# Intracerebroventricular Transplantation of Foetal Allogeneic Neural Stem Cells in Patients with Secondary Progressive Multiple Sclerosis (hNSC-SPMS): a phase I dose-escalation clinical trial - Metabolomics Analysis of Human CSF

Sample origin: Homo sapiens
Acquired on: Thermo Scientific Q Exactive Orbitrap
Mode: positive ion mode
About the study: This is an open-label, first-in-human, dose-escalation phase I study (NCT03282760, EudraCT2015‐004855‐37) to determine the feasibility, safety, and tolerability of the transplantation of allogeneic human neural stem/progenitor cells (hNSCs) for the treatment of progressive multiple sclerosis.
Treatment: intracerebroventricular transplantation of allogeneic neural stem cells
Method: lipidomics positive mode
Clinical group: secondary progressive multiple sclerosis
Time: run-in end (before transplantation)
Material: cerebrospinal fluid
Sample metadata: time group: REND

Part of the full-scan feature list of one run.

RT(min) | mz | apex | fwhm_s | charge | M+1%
2.00 | 635.1265 | 1.3e5 | 11 | - | -
2.00 | 471.0596 | 1.2e5 | 6 | - | -
2.02 | 589.3274 | 1.6e5 | 9 | - | -
2.02 | 285.2977 | 6.6e4 | 9 | - | -
2.04 | 392.1097 | 1.4e5 | 5 | - | -
2.04 | 540.4466 | 5.9e4 | 7 | - | -
2.04 | 264.1715 | 5.8e4 | 7 | - | -
2.04 | 420.3309 | 5.3e4 | 6 | - | -
2.06 | 655.1324 | 2.4e5 | 5 | - | -
2.06 | 643.2111 | 2.3e5 | 5 | - | -
2.06 | 596.1355 | 7.3e4 | 7 | - | -
2.06 | 133.0127 | 6.1e4 | 10 | - | -
2.08 | 149.0230 | 1.9e5 | 16 | - | -
2.08 | 563.0903 | 1.5e5 | 11 | 1 | 51
2.10 | 387.3097 | 1.7e5 | 7 | - | -
2.10 | 341.3052 | 6.9e4 | 32 | - | -
2.10 | 452.3942 | 6.7e4 | 7 | - | -
2.10 | 496.4201 | 6.0e4 | 7 | - | -
2.12 | 617.1420 | 1.0e5 | 12 | - | -
2.12 | 269.2470 | 4.6e4 | 9 | - | -
2.14 | 778.2084 | 2.5e5 | 5 | - | -
2.14 | 478.3881 | 1.9e5 | 7 | - | -
2.14 | 724.4077 | 1.9e5 | 4 | - | -
2.14 | 612.2164 | 1.3e5 | 9 | - | -
2.14 | 780.2089 | 1.1e5 | 5 | - | -
2.14 | 820.2370 | 1.1e5 | 6 | - | -
2.14 | 597.1136 | 1.1e5 | 27 | - | -
2.14 | 819.2360 | 9.5e4 | 9 | - | -
2.14 | 167.0482 | 4.8e4 | 13 | - | -
2.16 | 619.1401 | 1.7e5 | 7 | - | -
2.16 | 269.9773 | 1.5e5 | 7 | - | -
2.16 | 371.3043 | 1.5e5 | 13 | - | -
2.16 | 345.0672 | 1.4e5 | 9 | - | -
2.16 | 267.9980 | 1.4e5 | 7 | - | -
2.16 | 371.9019 | 1.4e5 | 7 | - | -
2.16 | 191.0003 | 1.3e5 | 6 | - | -
2.16 | 563.1649 | 1.1e5 | 12 | - | -
2.16 | 342.0541 | 1.1e5 | 10 | - | -
2.16 | 554.5457 | 1.1e5 | 9 | - | -
2.16 | 360.0641 | 9.0e4 | 10 | - | -
2.16 | 354.3353 | 7.7e4 | 13 | - | -
2.16 | 336.3259 | 7.5e4 | 11 | - | -
2.16 | 325.0213 | 5.9e4 | 12 | - | -
2.16 | 283.0384 | 5.4e4 | 11 | - | -
2.16 | 183.0611 | 5.3e4 | 10 | - | -
2.16 | 185.0856 | 4.9e4 | 11 | - | -
2.18 | 281.0424 | 2.5e5 | 13 | - | -
2.18 | 610.2383 | 1.5e5 | 7 | 1 | 62
2.18 | 329.0354 | 1.4e5 | 9 | - | -
2.18 | 554.5286 | 1.4e5 | 9 | - | -
2.18 | 148.0650 | 8.4e4 | 9 | - | -
2.18 | 408.1161 | 8.3e4 | 9 | - | -
2.18 | 301.0655 | 8.0e4 | 10 | - | -
2.18 | 140.9854 | 5.6e4 | 7 | - | -
2.18 | 139.9877 | 4.9e4 | 13 | - | -
2.20 | 475.0020 | 2.5e5 | 6 | - | -
2.20 | 491.0353 | 1.7e5 | 10 | - | -
2.20 | 656.1951 | 1.2e5 | 5 | - | -
2.22 | 572.1486 | 1.2e5 | 4 | - | -
2.22 | 406.1372 | 5.3e4 | 9 | - | -
2.24 | 668.1762 | 2.6e5 | 5 | - | -
2.24 | 685.1866 | 2.5e5 | 4 | - | -
2.24 | 730.2446 | 1.6e5 | 4 | - | -
2.24 | 644.1872 | 1.1e5 | 5 | - | -
2.26 | 506.0875 | 2.0e5 | 12 | - | -
2.26 | 545.0798 | 1.5e5 | 7 | 1 | 43
2.28 | 238.0779 | 2.3e5 | 5 | - | -
2.28 | 522.2043 | 2.0e5 | 6 | - | -
2.28 | 181.0709 | 1.9e5 | 6 | - | -
2.28 | 239.0758 | 1.7e5 | 6 | - | -
2.28 | 515.1025 | 1.5e5 | 5 | - | -
2.28 | 374.0799 | 1.3e5 | 10 | - | -
2.28 | 163.0602 | 1.2e5 | 5 | - | -
2.28 | 297.1367 | 8.2e4 | 6 | - | -
2.30 | 489.0549 | 9.3e4 | 14 | - | -
2.30 | 321.3151 | 5.6e4 | 5 | - | -
2.30 | 522.1170 | 4.1e4 | 11 | - | -
2.32 | 947.2343 | 2.6e5 | 6 | 1 | 89
2.32 | 344.9763 | 2.5e5 | 6 | - | -
2.32 | 382.0435 | 2.1e5 | 10 | 1 | 31
2.32 | 567.1170 | 1.8e5 | 7 | - | -
2.32 | 433.0471 | 1.8e5 | 7 | - | -
2.32 | 419.0852 | 1.7e5 | 7 | - | -
2.32 | 709.1442 | 1.4e5 | 10 | - | -
2.32 | 433.0648 | 1.4e5 | 9 | - | -
2.32 | 711.1428 | 8.6e4 | 9 | - | -
2.32 | 342.9969 | 8.1e4 | 7 | - | -
2.34 | 475.1849 | 2.4e5 | 7 | - | -
2.34 | 695.0937 | 2.2e5 | 11 | 1 | 49
2.34 | 606.1796 | 2.2e5 | 6 | - | -
2.34 | 523.0678 | 2.1e5 | 5 | - | -
2.34 | 432.0680 | 2.1e5 | 7 | - | -
2.34 | 627.1609 | 1.7e5 | 7 | - | -
2.34 | 491.1250 | 1.6e5 | 7 | - | -
2.34 | 324.9863 | 1.5e5 | 7 | - | -
2.34 | 607.1754 | 1.5e5 | 7 | - | -
2.34 | 433.0834 | 1.2e5 | 9 | - | -
2.34 | 589.0984 | 1.2e5 | 6 | - | -
2.34 | 361.0071 | 1.1e5 | 11 | - | -
2.34 | 419.3155 | 1.1e5 | 9 | - | -
2.34 | 228.1956 | 1.0e5 | 111 | - | -
2.34 | 655.1029 | 9.1e4 | 12 | - | -
2.34 | 586.1505 | 7.9e4 | 22 | - | -
2.37 | 627.7596 | 1.8e5 | 7 | - | -
2.37 | 357.0497 | 1.6e5 | 12 | - | -
2.37 | 628.6418 | 1.1e5 | 7 | - | -
2.37 | 415.3409 | 9.9e4 | 7 | - | -
2.37 | 392.1084 | 7.3e4 | 11 | - | -
2.37 | 610.1814 | 5.3e4 | 5 | - | -
2.39 | 653.1192 | 2.8e5 | 5 | 1 | 20
2.39 | 781.1875 | 2.0e5 | 6 | - | -
2.39 | 684.2557 | 9.0e4 | 10 | - | -
2.39 | 173.1285 | 5.5e4 | 93 | - | -
2.41 | 269.2111 | 4.2e4 | 72 | - | -
2.41 | 438.3791 | 3.8e4 | 40 | - | -
2.41 | 286.0996 | 3.8e4 | 18 | - | -
2.45 | 779.2116 | 1.7e5 | 9 | 1 | 78
2.45 | 310.3103 | 1.7e5 | 10 | - | -
2.45 | 820.2379 | 9.1e4 | 5 | 1 | 75
2.45 | 783.1650 | 6.6e4 | 5 | - | -
2.47 | 381.2973 | 7.7e4 | 9 | - | -
2.47 | 598.1134 | 5.9e4 | 16 | - | -
2.47 | 584.2051 | 4.1e4 | 6 | - | -
2.49 | 596.2232 | 2.2e5 | 6 | 1 | 47
2.49 | 589.1215 | 1.4e5 | 6 | - | -
2.49 | 583.2061 | 6.4e4 | 6 | - | -
2.49 | 228.1595 | 4.0e4 | 66 | - | -
2.49 | 406.1381 | 3.9e4 | 30 | - | -
2.51 | 716.2281 | 2.7e5 | 8 | 1 | 53
2.51 | 673.1965 | 2.5e5 | 5 | - | -
2.51 | 579.1959 | 1.8e5 | 6 | 1 | 42
2.51 | 507.1566 | 1.8e5 | 8 | 1 | 40
2.51 | 491.0346 | 1.7e5 | 6 | - | -
2.51 | 651.1018 | 1.7e5 | 6 | - | -
2.51 | 580.1053 | 1.6e5 | 8 | - | -
2.51 | 563.1646 | 8.0e4 | 9 | - | -
2.51 | 506.1050 | 6.7e4 | 9 | - | -
2.51 | 336.3259 | 4.6e4 | 16 | - | -
2.51 | 576.1065 | 3.6e4 | 15 | - | -
2.51 | 187.1442 | 3.4e4 | 73 | - | -
2.53 | 429.2400 | 1.7e5 | 11 | 1 | 26
2.53 | 447.3465 | 1.4e5 | 9 | - | -
2.53 | 436.3420 | 1.4e5 | 10 | - | -
2.53 | 850.2493 | 1.3e5 | 4 | 1 | 68
2.53 | 507.0665 | 1.3e5 | 8 | - | -
2.53 | 581.1030 | 9.6e4 | 9 | 1 | 48
2.53 | 567.1236 | 9.1e4 | 6 | - | -
2.53 | 695.1378 | 7.8e4 | 9 | - | -
2.53 | 700.2514 | 7.7e4 | 8 | - | -
2.53 | 492.4047 | 7.2e4 | 11 | - | -
2.53 | 251.1277 | 6.7e4 | 13 | - | -
2.53 | 891.2767 | 6.2e4 | 6 | - | -
2.53 | 639.1610 | 6.2e4 | 10 | - | -
2.53 | 495.2697 | 4.6e4 | 11 | - | -
2.53 | 227.1060 | 3.2e4 | 57 | - | -
2.53 | 337.0751 | 3.0e4 | 31 | - | -
2.55 | 685.1864 | 2.9e5 | 6 | 1 | 65
2.55 | 730.2441 | 2.9e5 | 6 | 1 | 71
2.55 | 772.2910 | 1.0e5 | 6 | - | -
2.55 | 261.1483 | 9.4e4 | 10 | - | -
2.55 | 840.1551 | 8.5e4 | 9 | 1 | 52
2.55 | 651.1442 | 7.8e4 | 9 | - | -
2.55 | 803.5415 | 6.3e4 | 6 | - | -
2.55 | 454.2925 | 5.5e4 | 10 | - | -
2.55 | 464.3731 | 5.0e4 | 11 | - | -
2.55 | 190.0497 | 4.9e4 | 9 | - | -
2.55 | 482.4053 | 4.6e4 | 87 | - | -
2.57 | 259.1903 | 6.5e4 | 10 | - | -
2.57 | 913.1972 | 3.7e4 | 5 | - | -
2.60 | 852.2273 | 8.4e4 | 4 | 1 | 57
2.60 | 895.2545 | 3.2e4 | 9 | - | -
2.62 | 508.1904 | 5.3e4 | 13 | - | -
2.62 | 521.1834 | 4.6e4 | 32 | - | -
2.62 | 389.0154 | 2.3e4 | 42 | - | -
2.64 | 634.1497 | 3.0e4 | 13 | - | -
2.66 | 360.3236 | 1.9e5 | 9 | 1 | 27
2.66 | 669.1543 | 1.4e5 | 8 | 1 | 48
2.66 | 321.3153 | 9.8e4 | 9 | - | -
2.66 | 647.1650 | 9.2e4 | 5 | - | -
2.66 | 312.3262 | 5.0e4 | 10 | - | -
2.66 | 262.9817 | 5.0e4 | 53 | - | -
2.66 | 396.3947 | 3.1e4 | 8 | - | -
2.66 | 596.1582 | 2.7e4 | 8 | - | -
2.66 | 344.9851 | 2.2e4 | 18 | - | -
2.66 | 169.1337 | 1.9e4 | 35 | - | -
2.68 | 368.4250 | 4.1e4 | 18 | - | -
2.68 | 441.2969 | 3.1e4 | 9 | - | -
2.68 | 522.1848 | 1.9e4 | 17 | - | -
2.68 | 279.2320 | 1.7e4 | 25 | - | -
2.70 | 419.3155 | 1.4e5 | 12 | 1 | 25
2.70 | 781.1891 | 1.4e5 | 9 | - | -
2.70 | 782.1887 | 1.2e5 | 8 | 1 | 62
2.70 | 128.1072 | 2.1e4 | 42 | - | -
2.73 | 780.1899 | 1.2e5 | 9 | - | -
2.73 | 633.1925 | 3.9e4 | 34 | - | -
2.73 | 154.1200 | 1.9e4 | 14 | - | -
2.75 | 433.3315 | 4.5e4 | 10 | - | -
2.75 | 614.1643 | 4.5e4 | 12 | - | -
2.75 | 250.1778 | 1.9e4 | 23 | - | -
2.75 | 202.2279 | 1.7e4 | 30 | - | -
